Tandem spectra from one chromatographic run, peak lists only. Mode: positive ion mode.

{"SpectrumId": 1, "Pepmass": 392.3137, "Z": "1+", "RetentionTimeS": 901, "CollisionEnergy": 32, "mz": [55.084, 81.093, 129.066, 149.024, 149.061, 150.027, 208.262, 236.162, 250.176, 266.984, 270.280, 333.282, 392.316], "intensity": [3, 3, 6, 10, 5, 4, 3, 14, 7, 3, 7, 4, 100]}

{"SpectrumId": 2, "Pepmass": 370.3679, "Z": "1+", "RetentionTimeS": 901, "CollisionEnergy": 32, "mz": [57.070, 81.070, 95.086, 311.294, 370.366], "intensity": [2, 2, 2, 100, 59]}

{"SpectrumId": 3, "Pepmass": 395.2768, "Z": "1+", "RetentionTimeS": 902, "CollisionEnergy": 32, "mz": [80.948, 395.277], "intensity": [1, 100]}

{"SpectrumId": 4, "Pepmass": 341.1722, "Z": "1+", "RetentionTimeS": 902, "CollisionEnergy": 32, "mz": [309.208, 341.172], "intensity": [2, 100]}

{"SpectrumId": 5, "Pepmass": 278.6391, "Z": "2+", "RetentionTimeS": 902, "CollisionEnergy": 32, "mz": [86.096, 104.107, 112.991, 120.519, 129.525, 148.532, 149.023, 157.538, 184.074, 240.099, 241.621, 269.634, 278.639, 317.179], "intensity": [12, 25, 14, 10, 22, 62, 17, 47, 34, 27, 9, 22, 100, 36]}

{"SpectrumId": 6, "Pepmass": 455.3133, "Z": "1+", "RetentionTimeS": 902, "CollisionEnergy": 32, "mz": [80.948, 85.028, 94.037, 182.999, 201.862, 203.882, 219.878, 302.811, 393.857, 411.859, 441.911, 455.313], "intensity": [1, 2, 1, 1, 1, 3, 1, 2, 1, 2, 2, 100]}

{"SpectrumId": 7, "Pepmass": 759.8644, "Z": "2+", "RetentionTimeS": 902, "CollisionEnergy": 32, "mz": [291.806, 397.904, 405.875, 435.921, 439.916, 440.921, 453.924, 584.899, 596.898, 597.898, 598.891, 599.893, 757.864, 920.837], "intensity": [7, 7, 11, 10, 29, 6, 11, 8, 16, 9, 100, 32, 22, 10]}

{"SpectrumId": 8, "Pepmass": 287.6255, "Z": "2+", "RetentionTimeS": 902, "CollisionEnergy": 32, "mz": [57.070, 69.070, 70.065, 71.086, 85.101, 86.096, 88.076, 104.107, 106.086, 111.117, 125.000, 184.073, 240.098, 270.279], "intensity": [15, 13, 13, 14, 12, 23, 40, 42, 100, 37, 11, 82, 34, 18]}

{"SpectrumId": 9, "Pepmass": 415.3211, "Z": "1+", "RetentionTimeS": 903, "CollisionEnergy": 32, "mz": [123.024, 129.067, 253.196, 271.205, 319.080], "intensity": [100, 13, 11, 14, 14]}

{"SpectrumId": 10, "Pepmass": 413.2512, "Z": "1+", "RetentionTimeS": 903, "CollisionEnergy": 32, "mz": [91.054, 301.139, 411.180, 413.253], "intensity": [1, 1, 1, 100]}

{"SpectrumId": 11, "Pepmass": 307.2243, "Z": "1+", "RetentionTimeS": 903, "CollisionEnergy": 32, "mz": [80.947, 84.937, 95.085, 102.948, 202.873, 203.874, 204.873, 206.891, 218.871, 220.880, 221.883, 222.881, 260.906, 307.220], "intensity": [9, 10, 9, 7, 13, 8, 10, 6, 10, 21, 5, 11, 7, 100]}

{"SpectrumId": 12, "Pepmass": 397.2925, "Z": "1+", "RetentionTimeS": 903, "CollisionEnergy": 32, "mz": [257.048, 313.113, 369.176, 387.184, 397.293], "intensity": [1, 1, 1, 1, 100]}

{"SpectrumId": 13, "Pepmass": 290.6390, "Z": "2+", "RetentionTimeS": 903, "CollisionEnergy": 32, "mz": [86.096, 104.107, 112.991, 120.519, 129.525, 148.532, 157.538, 184.074, 240.100, 253.621, 281.634, 290.639, 341.179, 477.171], "intensity": [13, 35, 11, 9, 19, 53, 34, 38, 24, 17, 24, 100, 40, 10]}

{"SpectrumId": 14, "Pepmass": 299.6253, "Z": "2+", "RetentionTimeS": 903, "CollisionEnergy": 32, "mz": [86.096, 104.107, 125.000, 131.000, 140.985, 157.016, 169.017, 181.022, 184.074, 240.099, 258.108, 290.122, 290.622, 294.111], "intensity": [32, 56, 15, 6, 15, 9, 6, 6, 100, 22, 6, 40, 9, 12]}

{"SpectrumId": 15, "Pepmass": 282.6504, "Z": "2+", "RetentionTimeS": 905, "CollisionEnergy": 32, "mz": [69.070, 81.070, 95.086, 104.107, 109.101, 140.544, 149.549, 240.101, 245.631, 250.178, 269.141, 280.081, 282.652, 287.154], "intensity": [18, 26, 30, 44, 18, 19, 48, 17, 22, 100, 46, 27, 42, 16]}

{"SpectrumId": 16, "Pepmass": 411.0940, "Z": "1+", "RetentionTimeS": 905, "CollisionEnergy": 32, "mz": [80.948, 357.068, 411.093], "intensity": [4, 3, 100]}

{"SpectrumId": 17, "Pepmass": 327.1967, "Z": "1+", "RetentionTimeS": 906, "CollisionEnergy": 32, "mz": [80.948, 82.945, 83.085, 91.935, 98.984, 105.070, 109.027, 159.009, 174.992, 199.151, 250.998, 282.274, 313.204], "intensity": [10, 4, 3, 3, 100, 5, 18, 8, 27, 4, 5, 4, 5]}

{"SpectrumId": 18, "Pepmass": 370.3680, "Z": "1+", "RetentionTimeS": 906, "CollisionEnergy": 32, "mz": [57.070, 71.085, 81.070, 95.086, 109.101, 135.117, 147.117, 311.295, 370.366], "intensity": [3, 3, 2, 3, 2, 2, 3, 100, 60]}

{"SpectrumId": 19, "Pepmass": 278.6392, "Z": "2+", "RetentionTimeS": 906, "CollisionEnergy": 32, "mz": [86.097, 95.086, 104.107, 112.991, 120.520, 129.525, 148.532, 149.023, 157.538, 184.073, 240.099, 269.634, 278.639, 317.179], "intensity": [11, 10, 30, 16, 14, 22, 76, 23, 50, 31, 26, 22, 100, 35]}

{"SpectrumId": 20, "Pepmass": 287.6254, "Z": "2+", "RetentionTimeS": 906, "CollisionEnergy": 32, "mz": [57.070, 70.065, 71.085, 88.076, 104.107, 106.086, 184.074, 191.107, 205.123, 217.123, 240.099, 245.154, 270.280, 278.120], "intensity": [19, 17, 14, 44, 19, 100, 42, 48, 38, 24, 14, 18, 24, 13]}

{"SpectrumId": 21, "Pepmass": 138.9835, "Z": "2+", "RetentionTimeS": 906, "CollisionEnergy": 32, "mz": [52.567, 64.446, 69.094, 75.555], "intensity": [88, 100, 90, 98]}

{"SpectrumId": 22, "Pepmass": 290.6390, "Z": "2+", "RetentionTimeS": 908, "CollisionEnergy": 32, "mz": [104.107, 148.533, 149.549, 157.538, 176.985, 184.073, 191.001, 218.868, 240.099, 277.113, 281.634, 290.639, 295.121, 341.180], "intensity": [36, 53, 23, 32, 25, 34, 17, 33, 25, 25, 24, 100, 24, 29]}

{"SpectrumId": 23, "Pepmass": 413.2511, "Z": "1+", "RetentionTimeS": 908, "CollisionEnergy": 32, "mz": [171.007, 189.016, 301.141, 395.295, 413.253], "intensity": [1, 1, 3, 1, 100]}

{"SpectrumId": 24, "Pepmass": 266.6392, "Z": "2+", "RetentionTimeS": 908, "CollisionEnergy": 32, "mz": [86.097, 104.107, 112.991, 120.519, 129.525, 148.532, 157.538, 164.545, 184.073, 240.099, 257.634, 266.639, 293.179, 311.190], "intensity": [9, 22, 17, 12, 27, 100, 68, 14, 32, 14, 21, 77, 11, 11]}

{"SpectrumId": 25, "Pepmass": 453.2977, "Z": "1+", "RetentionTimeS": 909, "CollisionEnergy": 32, "mz": [104.107, 253.798, 302.793, 453.301], "intensity": [4, 2, 3, 100]}

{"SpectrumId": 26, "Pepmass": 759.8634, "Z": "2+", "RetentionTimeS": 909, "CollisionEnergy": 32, "mz": [291.806, 397.902, 405.872, 435.921, 439.915, 440.919, 453.929, 584.903, 596.896, 598.891, 599.891, 600.892, 757.867, 920.841], "intensity": [6, 6, 10, 10, 27, 6, 11, 7, 6, 100, 34, 10, 17, 10]}

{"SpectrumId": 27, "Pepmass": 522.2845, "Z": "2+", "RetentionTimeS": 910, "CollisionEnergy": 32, "mz": [86.097, 104.107, 125.000, 184.074, 282.005, 314.030, 476.316, 477.317, 494.333, 495.340, 522.282, 548.242, 549.246, 550.244], "intensity": [20, 100, 6, 81, 10, 7, 29, 14, 36, 9, 9, 8, 7, 26]}

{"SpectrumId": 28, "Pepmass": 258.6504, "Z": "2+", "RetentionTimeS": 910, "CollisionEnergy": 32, "mz": [95.085, 104.107, 136.120, 140.543, 145.967, 148.119, 149.549, 162.135, 176.152, 212.946, 215.040, 218.868, 243.935, 245.050], "intensity": [22, 94, 21, 38, 21, 26, 87, 30, 24, 36, 80, 26, 21, 100]}

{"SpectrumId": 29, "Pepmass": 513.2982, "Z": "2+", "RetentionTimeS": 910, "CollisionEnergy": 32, "mz": [86.096, 104.107, 105.110, 142.938, 144.935, 184.074, 311.258, 447.182, 476.320, 483.758, 484.263, 513.298, 532.271, 922.486], "intensity": [10, 100, 3, 5, 5, 5, 5, 4, 11, 9, 4, 48, 3, 3]}

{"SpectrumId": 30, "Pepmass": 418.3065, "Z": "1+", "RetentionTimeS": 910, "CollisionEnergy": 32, "mz": [90.055, 114.066, 132.077, 418.307], "intensity": [23, 3, 100, 39]}

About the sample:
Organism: Homo sapiens
Instrument: Thermo Q Exactive HF-X Orbitrap
Preparation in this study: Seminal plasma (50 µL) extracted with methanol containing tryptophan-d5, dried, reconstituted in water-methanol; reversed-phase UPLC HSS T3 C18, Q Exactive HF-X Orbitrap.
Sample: run type: standard; material: NIST SRM 1950 blood plasma; chromatography: Reversed phase; Acquity UPLC HSS T3 C18 (100 x 2.1mm, 1.8um)
Project: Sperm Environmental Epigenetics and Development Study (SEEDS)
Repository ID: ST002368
